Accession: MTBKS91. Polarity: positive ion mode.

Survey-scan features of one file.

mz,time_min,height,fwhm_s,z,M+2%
339.107,6.06,4.8e4,6,-,-
188.861,6.06,4.2e4,36,-,-
305.102,6.06,3.7e4,6,-,-
188.845,6.06,3.7e4,38,-,-
188.838,6.06,3.2e4,41,-,-
188.892,6.06,3.0e4,62,-,-
782.365,6.08,2.2e5,6,-,-
182.053,6.08,2.1e5,7,-,-
532.299,6.08,1.7e5,6,-,-
554.244,6.08,1.4e5,5,-,-
559.333,6.08,1.2e5,6,-,-
764.291,6.08,1.2e5,6,-,-
193.086,6.08,1.1e5,5,-,-
207.138,6.08,1.0e5,8,-,-
478.222,6.08,7.7e4,5,-,-
324.201,6.08,7.4e4,6,-,-
404.191,6.08,5.6e4,6,-,-
197.856,6.08,5.4e4,18,-,-
702.282,6.08,4.9e4,6,-,-
579.215,6.08,4.2e4,25,-,-
188.864,6.08,4.0e4,48,-,-
354.324,6.08,3.5e4,7,-,-
353.236,6.10,4.0e5,7,2,-
159.101,6.10,3.4e5,5,-,-
183.065,6.10,3.0e5,5,-,-
320.243,6.10,2.9e5,8,-,-
274.201,6.10,2.4e5,7,-,-
225.148,6.10,1.9e5,11,-,-
375.126,6.10,1.9e5,4,-,-
344.227,6.10,1.6e5,5,-,-
471.243,6.10,1.5e5,7,-,-
457.228,6.10,1.4e5,7,-,-
408.180,6.10,1.2e5,8,-,-
213.112,6.10,1.2e5,10,-,-
488.270,6.10,1.1e5,5,-,-
345.118,6.10,1.1e5,5,-,-
536.197,6.10,9.9e4,7,-,-
377.107,6.10,8.6e4,5,-,-
390.176,6.10,7.9e4,5,-,-
572.295,6.10,7.1e4,7,-,-
